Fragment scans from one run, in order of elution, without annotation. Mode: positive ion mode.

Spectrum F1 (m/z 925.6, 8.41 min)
268.9:24 463.9:32 613.7:24 678.0:19 713.2:21 793.4:19 811.5:18 835.6:20 854.6:20 860.6:20 877.1:18 922.0:100 923.0:83 925.6:41

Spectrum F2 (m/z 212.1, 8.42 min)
134.9:53 141.1:57 167.0:61 171.0:52 174.9:58 176.0:53 185.0:57 194.9:100 195.1:39 197.0:41 198.6:60 201.9:42 210.1:38 212.2:40

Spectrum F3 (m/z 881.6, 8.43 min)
508.3:49 604.8:34 662.7:34 682.7:40 704.8:45 721.7:39 730.6:57 769.0:36 781.8:34 784.3:46 800.7:40 801.7:42 802.6:39 881.6:100

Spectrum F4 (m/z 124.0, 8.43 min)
107.1:100 122.1:82

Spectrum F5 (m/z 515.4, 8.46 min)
307.1:47 342.8:34 352.9:46 353.9:55 386.8:44 410.8:35 428.4:46 443.4:30 446.8:46 448.9:54 451.1:39 453.8:33 469.4:32 515.4:100

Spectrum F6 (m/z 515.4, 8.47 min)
149.8:19 177.1:16 284.1:20 340.9:19 380.4:22 387.9:33 418.8:20 438.0:19 446.1:21 450.9:18 452.8:18 468.8:16 472.8:17 515.4:100

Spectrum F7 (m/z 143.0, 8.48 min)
103.0:49 104.0:35 118.1:44 122.0:53 122.0:32 132.0:100 132.0:40 132.5:38 143.0:56

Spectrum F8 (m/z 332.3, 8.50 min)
218.9:37 247.2:34 258.0:48 268.1:34 268.9:44 276.9:39 288.4:46 299.9:45 305.9:41 309.9:36 310.1:51 311.9:43 332.2:50 332.3:100

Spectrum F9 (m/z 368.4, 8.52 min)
137.4:32 264.9:22 270.9:26 274.7:26 288.9:26 290.6:26 308.9:26 324.3:28 341.5:30 343.1:24 350.9:26 352.9:29 366.1:27 368.4:100

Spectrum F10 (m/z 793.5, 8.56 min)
149.1:41 351.0:26 472.8:29 515.0:41 631.8:24 635.3:24 641.2:33 654.7:27 665.7:26 681.2:25 694.7:23 709.7:27 757.0:26 793.5:100

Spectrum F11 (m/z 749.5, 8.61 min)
396.8:33 419.2:24 458.8:24 523.3:24 597.1:23 627.8:27 634.7:24 636.8:34 680.9:22 688.7:32 705.9:22 708.1:23 749.3:20 749.5:100

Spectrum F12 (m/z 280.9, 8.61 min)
102.0:70 109.8:75 139.1:73 199.0:98 209.0:71 212.9:87 233.0:90 251.9:78 256.1:83 268.9:78 271.9:84 278.9:100 280.9:79 281.2:76

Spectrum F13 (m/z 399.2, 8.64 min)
191.2:38 265.4:37 283.3:37 286.8:32 301.9:34 307.9:40 345.0:43 356.1:40 357.1:35 360.9:39 366.3:33 376.6:43 378.9:37 399.2:100

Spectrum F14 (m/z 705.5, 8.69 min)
233.2:57 248.0:60 249.1:60 275.1:54 503.6:55 572.2:77 613.8:55 630.2:63 633.2:58 640.2:52 644.8:57 662.8:71 664.1:60 705.5:100

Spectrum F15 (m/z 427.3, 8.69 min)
173.9:40 179.1:35 196.9:35 221.1:36 256.6:47 308.9:38 318.8:58 336.9:46 346.9:35 357.9:42 362.9:45 379.9:37 390.3:47 427.3:100

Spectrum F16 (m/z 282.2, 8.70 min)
134.1:49 169.0:28 184.1:30 206.9:33 210.9:31 220.9:26 227.7:29 247.8:28 251.9:32 260.9:44 261.9:27 265.9:27 269.9:46 282.2:100

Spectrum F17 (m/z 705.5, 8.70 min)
369.8:23 464.3:15 468.8:21 471.8:18 485.9:27 498.8:15 596.9:19 612.8:15 646.7:17 653.9:11 664.7:12 685.4:14 702.4:17 705.5:100

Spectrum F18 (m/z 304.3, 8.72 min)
96.6:50 221.1:42 245.9:41 261.0:42 262.9:42 268.9:44 270.1:53 274.2:43 275.4:47 280.7:39 282.4:60 300.9:44 304.2:44 304.3:100

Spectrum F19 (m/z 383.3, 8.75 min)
146.7:24 215.1:28 257.1:22 266.9:26 297.9:23 298.9:32 314.9:37 346.9:23 351.5:29 372.0:25 379.8:30 381.1:31 383.3:100 383.4:39

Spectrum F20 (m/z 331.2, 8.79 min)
200.9:69 229.1:47 263.9:47 279.7:45 282.1:48 285.1:57 290.9:100 297.9:51 299.9:62 302.1:59 309.1:47 318.9:65 328.2:61 331.2:43

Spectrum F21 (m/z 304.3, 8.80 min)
201.1:34 225.1:29 232.1:26 245.9:30 245.9:26 268.9:30 269.9:29 272.9:34 279.0:27 282.9:37 287.9:43 299.2:25 299.9:39 304.3:100

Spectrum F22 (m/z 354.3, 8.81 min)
117.9:31 145.3:35 205.4:35 240.9:31 297.1:37 303.2:32 311.6:32 313.2:100 313.2:33 314.2:32 322.9:46 331.2:32 331.3:59 352.3:51

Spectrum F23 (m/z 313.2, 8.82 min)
157.1:22 158.9:33 205.6:21 266.4:28 269.2:25 272.6:26 277.4:32 279.4:26 283.6:22 290.1:22 293.1:23 295.2:23 313.2:100 313.3:24

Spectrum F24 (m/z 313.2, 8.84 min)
172.5:36 191.9:38 232.9:40 258.9:44 269.9:39 272.1:73 272.6:36 272.9:38 288.9:33 289.9:36 297.2:34 298.9:34 299.9:82 313.2:100

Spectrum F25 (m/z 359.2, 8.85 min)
158.2:48 236.9:42 267.2:42 294.9:51 298.9:52 304.7:47 309.4:46 313.2:100 331.2:57 338.9:44 339.9:46 341.1:47 341.3:49 357.3:49

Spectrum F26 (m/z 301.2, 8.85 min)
109.2:54 149.0:59 153.1:55 171.0:54 183.0:59 194.0:56 194.9:62 248.9:55 255.1:69 257.2:54 276.3:100 299.3:55 301.0:70 301.2:81

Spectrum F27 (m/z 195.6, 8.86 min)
104.4:32 113.7:24 116.0:32 139.0:16 152.9:23 153.0:16 155.0:19 157.0:52 167.0:26 167.1:26 175.0:100

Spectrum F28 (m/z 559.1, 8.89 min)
228.0:16 319.9:14 322.9:13 324.1:13 425.8:13 428.8:15 473.8:16 481.8:14 516.3:14 532.3:17 556.4:14 557.4:14 559.1:100 559.4:29

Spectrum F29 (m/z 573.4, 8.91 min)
146.0:21 336.9:17 410.9:23 419.8:21 428.8:18 437.2:20 450.3:17 457.3:21 479.9:26 508.3:18 508.8:24 540.8:19 573.4:100 573.4:17

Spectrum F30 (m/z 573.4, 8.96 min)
148.0:20 305.9:13 318.8:19 388.8:17 397.1:21 420.8:12 420.9:14 421.8:14 460.8:25 533.2:13 553.2:12 571.4:12 573.2:12 573.4:100

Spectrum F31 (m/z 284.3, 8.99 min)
98.0:52 134.1:35 199.9:48 204.9:50 212.9:36 242.0:39 243.2:45 255.4:42 260.9:62 269.9:55 281.1:57 282.2:100 284.3:40 284.3:37

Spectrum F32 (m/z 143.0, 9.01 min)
98.2:16 100.1:14 104.0:14 122.0:100 122.4:5 126.0:16 127.0:13 131.0:18 132.0:35 134.0:25

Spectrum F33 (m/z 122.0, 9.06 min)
104.0:66 106.1:31 107.1:94 108.1:40 110.9:36 116.8:21 119.9:43 122.0:25 122.1:100

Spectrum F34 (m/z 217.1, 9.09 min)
147.1:27 152.0:24 174.9:35 181.5:32 182.9:71 185.1:35 194.1:27 200.6:40 200.9:28 200.9:37 201.0:35 210.9:42 212.3:33 217.1:100

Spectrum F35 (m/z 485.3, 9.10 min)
190.0:38 201.9:45 359.2:37 383.1:54 387.4:41 388.9:42 419.2:36 424.2:38 425.8:38 444.3:94 446.8:46 485.2:53 485.3:48 485.3:100

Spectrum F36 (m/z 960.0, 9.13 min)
243.1:40 354.9:45 537.8:70 544.8:47 597.7:40 628.7:54 729.7:49 754.2:39 785.0:50 790.0:39 863.1:45 885.6:43 960.0:100 960.0:44

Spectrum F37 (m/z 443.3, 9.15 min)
101.0:30 102.8:26 298.9:32 341.2:47 359.3:25 372.2:24 373.2:24 374.1:28 416.3:24 416.9:34 438.8:36 441.3:100 443.2:50 443.3:45

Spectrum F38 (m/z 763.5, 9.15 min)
344.1:22 437.8:27 447.2:27 505.8:42 551.2:31 557.7:33 558.8:30 574.8:39 614.7:26 674.8:23 680.1:23 686.7:23 725.7:30 763.5:100

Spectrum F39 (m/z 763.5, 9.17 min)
277.2:47 285.2:34 430.9:35 440.8:47 444.8:35 492.9:33 578.2:39 615.9:39 644.7:31 650.7:27 681.7:35 706.7:28 763.5:100 763.6:28

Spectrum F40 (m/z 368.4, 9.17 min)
165.4:34 185.0:27 193.1:31 200.9:30 209.1:24 212.9:26 300.9:27 312.0:28 313.1:26 316.6:31 331.9:29 341.2:31 351.9:36 368.4:100

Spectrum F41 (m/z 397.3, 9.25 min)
173.1:35 222.1:29 281.1:30 310.8:35 316.9:41 328.4:29 338.9:51 354.9:29 357.1:29 374.2:38 382.4:31 397.2:31 397.3:100 397.4:35

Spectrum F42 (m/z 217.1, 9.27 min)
134.1:21 149.6:26 153.9:23 155.0:13 158.1:36 174.9:21 175.0:25 180.9:27 186.1:19 200.9:45 201.1:30 201.9:36 217.1:100 217.3:13

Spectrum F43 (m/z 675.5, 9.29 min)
135.0:25 257.7:28 271.9:22 426.8:21 582.8:21 601.7:20 609.7:18 614.5:19 621.4:19 625.3:21 626.7:20 631.4:19 671.9:29 675.5:100

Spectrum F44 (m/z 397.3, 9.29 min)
243.1:39 283.0:39 287.9:45 299.9:45 303.9:41 349.0:51 355.6:38 360.1:36 362.9:41 378.0:48 391.7:46 395.2:36 397.3:100 397.3:37

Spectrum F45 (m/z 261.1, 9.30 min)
131.0:29 149.0:61 181.1:54 199.1:55 200.9:41 202.9:36 216.0:57 218.9:38 230.2:29 230.9:41 241.1:54 254.0:29 261.0:29 261.1:100

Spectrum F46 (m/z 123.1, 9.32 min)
106.0:41 106.1:100 107.1:82 108.1:92 114.9:98 123.1:90

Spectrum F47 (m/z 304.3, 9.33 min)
175.7:20 187.5:19 239.0:24 250.1:23 252.0:25 255.2:29 260.9:29 263.9:19 270.2:23 270.2:19 279.2:24 284.2:22 293.3:22 304.3:100

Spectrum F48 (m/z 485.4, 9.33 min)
214.9:41 284.8:28 322.9:34 330.2:30 358.1:30 370.4:28 400.4:31 438.9:32 444.3:42 447.8:32 458.6:32 465.2:26 485.3:28 485.4:100

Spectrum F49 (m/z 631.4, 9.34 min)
288.9:25 312.3:21 330.9:27 424.2:27 486.8:22 497.8:28 527.8:21 547.8:23 577.9:25 589.8:22 611.3:21 614.8:22 628.9:22 631.4:100

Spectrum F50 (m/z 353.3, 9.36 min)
99.1:37 158.9:40 201.2:41 216.4:46 222.9:56 236.9:49 290.2:49 308.9:50 313.2:41 318.2:52 329.9:43 331.3:91 351.1:39 353.3:100

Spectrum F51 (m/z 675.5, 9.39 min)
256.2:31 265.1:34 345.9:38 469.3:38 536.8:32 560.8:36 575.5:35 576.5:37 583.2:54 605.7:49 627.0:33 651.8:32 675.5:100 675.5:46

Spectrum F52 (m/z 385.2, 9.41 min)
158.1:27 216.1:27 250.9:30 278.9:30 296.9:28 307.5:30 313.2:28 315.9:30 341.8:27 357.3:29 373.3:26 375.9:36 382.7:27 385.2:100

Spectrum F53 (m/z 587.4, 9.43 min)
348.9:14 400.9:19 459.3:12 492.8:15 499.8:13 535.6:13 542.8:15 578.8:16 583.3:12 583.8:12 584.4:16 584.9:16 587.4:100 587.6:12

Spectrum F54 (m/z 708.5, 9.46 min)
332.9:46 353.3:55 432.8:49 489.8:48 496.8:48 562.8:47 618.7:50 635.9:51 670.0:47 682.8:56 705.5:53 705.5:51 706.5:48 708.5:100

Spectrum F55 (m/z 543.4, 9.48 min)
227.0:67 371.9:74 411.3:74 420.1:83 479.8:69 498.5:100 500.8:67 501.5:66 503.0:85 511.8:71 540.4:83 540.8:78 541.4:93 543.4:71

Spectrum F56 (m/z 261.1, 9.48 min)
131.0:40 149.0:33 173.4:41 195.9:34 200.0:40 203.9:94 218.9:43 219.0:52 232.9:29 236.9:40 243.9:39 255.0:43 259.1:38 261.1:100

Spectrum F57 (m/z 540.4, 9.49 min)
123.1:78 359.9:56 360.9:84 368.9:100 442.3:56 454.2:60 455.2:57 493.2:60 494.8:60 498.5:59 500.8:70 500.8:63 510.0:73 537.6:75

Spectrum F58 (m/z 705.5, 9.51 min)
230.9:46 316.9:41 395.2:52 429.3:43 448.8:50 494.8:37 565.4:40 586.8:58 588.8:32 629.7:45 633.1:33 637.4:45 644.2:50 705.5:100

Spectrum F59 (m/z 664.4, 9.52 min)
172.1:19 204.2:25 331.0:23 362.8:22 374.4:21 426.1:20 450.5:25 548.8:21 553.1:21 567.0:24 602.7:18 604.0:22 627.9:20 664.4:100

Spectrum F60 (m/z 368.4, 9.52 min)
185.1:32 235.4:19 240.9:23 274.8:21 275.1:20 275.3:12 275.5:12 298.9:44 301.2:28 312.4:26 334.2:19 341.2:29 368.4:100 368.5:30

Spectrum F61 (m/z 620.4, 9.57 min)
231.2:40 311.3:39 338.2:40 347.2:52 386.9:34 451.4:53 453.3:45 494.3:40 524.8:41 543.3:42 555.1:41 570.8:40 618.4:36 620.4:100

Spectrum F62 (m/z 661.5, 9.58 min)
116.1:73 389.3:79 424.8:67 435.1:76 438.8:67 471.2:65 485.3:71 510.0:78 556.4:71 592.8:67 614.7:73 616.7:83 661.4:100 661.5:70

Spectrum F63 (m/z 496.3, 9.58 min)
184.1:100 222.2:87 290.9:65 305.3:63 318.1:75 323.9:65 324.9:75 328.8:77 356.9:63 378.8:70 385.8:68 455.1:83 475.3:95 496.3:92

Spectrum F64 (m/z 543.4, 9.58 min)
105.0:30 122.3:41 221.1:32 426.8:31 432.8:26 434.9:28 472.8:30 480.5:36 498.8:37 502.1:28 520.3:32 523.8:28 540.4:30 543.4:100

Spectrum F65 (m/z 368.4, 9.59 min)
136.9:27 194.3:25 198.4:34 198.6:9 206.8:28 249.9:34 296.1:27 302.9:33 318.0:38 324.3:24 325.3:38 349.3:19 352.2:16 368.4:100

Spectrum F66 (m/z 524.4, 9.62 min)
107.8:64 245.2:56 277.0:53 351.3:80 362.2:56 458.8:71 460.8:73 462.8:55 486.8:55 497.2:74 521.5:58 522.6:56 524.4:100 524.4:56

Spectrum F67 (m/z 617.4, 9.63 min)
251.1:100 285.3:75 308.9:90 346.9:66 440.8:75 450.8:63 491.8:86 536.9:64 549.1:66 556.2:66 576.8:83 614.8:83 615.5:81 617.4:98

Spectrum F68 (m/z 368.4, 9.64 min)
125.1:33 156.4:89 178.9:29 191.0:28 222.9:33 255.1:29 316.9:29 323.9:29 325.9:26 337.0:29 341.2:35 342.9:31 368.4:30 368.4:100

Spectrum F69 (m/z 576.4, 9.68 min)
227.0:10 292.9:13 419.8:13 423.0:10 424.4:10 565.9:10 573.3:11 573.4:13 573.5:10 574.4:10 574.4:10 576.2:13 576.4:100 576.6:13

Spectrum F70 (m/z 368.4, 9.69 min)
147.9:23 157.9:29 171.1:29 235.6:23 270.9:28 281.1:33 301.9:37 311.9:30 324.3:30 354.2:26 357.8:29 366.4:24 368.4:100 368.5:24

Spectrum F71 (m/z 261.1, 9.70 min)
128.1:41 131.0:43 193.9:31 198.6:50 199.1:53 202.9:30 212.0:37 220.1:6 227.1:39 230.9:38 236.9:25 248.9:21 255.0:26 261.1:100

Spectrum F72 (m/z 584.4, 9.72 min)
137.1:83 193.0:89 305.9:87 316.0:87 322.9:100 335.2:87 384.9:76 400.8:96 406.9:78 524.5:85 541.2:83 552.3:80 566.1:89 582.4:83

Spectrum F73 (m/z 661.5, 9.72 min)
227.0:43 277.2:44 382.9:46 460.8:64 498.8:53 500.8:48 534.9:42 555.1:51 588.6:43 596.8:62 596.8:44 625.6:48 659.4:56 661.5:100

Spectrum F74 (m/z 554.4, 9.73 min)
270.3:9 350.7:12 405.3:8 412.8:11 426.8:9 469.2:9 489.2:9 494.8:9 506.8:8 517.0:10 551.4:12 551.7:10 552.4:11 554.4:100

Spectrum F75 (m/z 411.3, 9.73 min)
188.1:41 215.1:34 249.2:42 309.2:32 314.8:39 333.9:17 340.9:37 350.3:22 350.9:40 350.9:32 362.9:37 371.2:47 371.5:21 411.3:100

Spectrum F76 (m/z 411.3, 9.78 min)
169.8:34 233.2:35 239.7:44 291.1:40 311.2:34 318.1:51 345.2:40 357.2:41 359.3:35 388.9:35 393.9:36 406.9:43 411.2:39 411.3:100

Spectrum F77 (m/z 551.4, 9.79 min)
170.9:63 227.0:65 232.6:100 270.3:92 416.9:63 441.8:73 458.9:61 460.9:79 490.8:84 500.2:85 502.8:69 516.3:79 551.3:74 551.6:60

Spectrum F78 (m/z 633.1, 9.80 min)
134.0:31 298.6:29 362.9:32 373.1:21 405.8:22 483.8:22 532.4:24 584.4:21 628.8:21 631.3:29 631.4:22 631.5:48 633.2:100 633.5:25

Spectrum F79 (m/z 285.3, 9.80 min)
111.1:44 149.1:45 218.1:39 219.0:49 225.6:47 232.5:45 240.9:39 259.1:51 260.9:97 261.0:54 261.9:54 268.3:41 283.2:48 285.3:100

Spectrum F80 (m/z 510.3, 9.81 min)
207.1:48 209.0:53 244.9:47 281.5:59 326.9:52 340.9:42 355.0:50 424.3:44 444.9:46 459.3:49 471.1:43 471.2:47 507.3:44 510.4:100

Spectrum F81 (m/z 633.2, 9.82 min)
186.1:18 327.2:14 341.2:15 341.8:13 356.9:15 363.0:15 446.6:14 471.4:14 472.5:14 553.9:14 567.1:14 619.1:14 631.4:31 633.2:100

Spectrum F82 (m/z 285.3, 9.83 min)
107.1:41 125.1:46 163.1:34 173.2:39 218.9:35 229.2:34 230.0:39 231.1:34 243.0:45 243.9:39 247.1:32 247.2:41 269.9:50 285.3:100

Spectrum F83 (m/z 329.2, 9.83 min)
185.2:19 221.1:22 228.4:25 242.6:22 254.9:15 268.3:22 269.3:22 285.3:26 286.3:25 304.3:23 308.3:25 323.2:20 327.2:17 329.2:100

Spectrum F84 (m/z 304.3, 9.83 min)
183.1:25 194.2:23 202.9:31 211.9:23 212.2:24 217.9:23 227.2:33 263.7:35 266.2:27 270.9:28 273.2:20 286.1:34 290.1:38 304.3:100

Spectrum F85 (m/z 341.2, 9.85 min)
100.7:82 201.0:22 240.2:59 253.8:33 293.9:65 300.9:98 323.2:82 323.5:37 330.9:82 339.3:59 341.2:100 341.2:67 341.3:65 341.4:88

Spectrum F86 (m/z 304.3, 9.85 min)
141.1:19 178.6:25 199.2:14 213.2:28 234.9:17 242.9:23 244.9:16 251.9:16 270.4:33 275.0:16 279.2:25 302.2:19 302.2:17 304.3:100

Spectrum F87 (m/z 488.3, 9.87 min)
240.9:27 241.9:21 254.1:20 304.8:24 329.3:21 359.2:20 392.9:32 413.8:22 422.8:23 437.2:22 442.2:24 470.4:21 486.3:21 488.3:100

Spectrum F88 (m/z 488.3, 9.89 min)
244.9:23 263.9:26 276.4:26 322.8:30 348.9:22 376.9:22 396.9:27 417.3:26 422.8:21 444.9:24 478.8:26 486.0:21 486.3:32 488.3:100

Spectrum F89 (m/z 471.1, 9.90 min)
102.6:40 177.1:37 198.9:36 221.0:47 266.0:48 306.4:60 345.3:54 362.3:34 388.5:34 392.3:43 394.9:42 426.8:46 471.1:100 471.3:36

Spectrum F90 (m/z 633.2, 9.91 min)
124.8:36 227.0:72 320.9:37 357.2:38 357.9:52 362.9:44 371.2:50 493.3:51 520.0:37 568.7:38 628.9:54 631.5:47 633.4:100 633.5:39

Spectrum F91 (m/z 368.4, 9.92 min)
117.2:23 171.6:36 184.9:24 193.8:21 285.4:25 302.2:29 318.9:29 326.3:31 327.8:32 329.3:31 341.2:23 345.3:26 368.3:29 368.4:100

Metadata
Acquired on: maXis
Method: maXis
Run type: medium control
Project: M annularis microbial community isolates
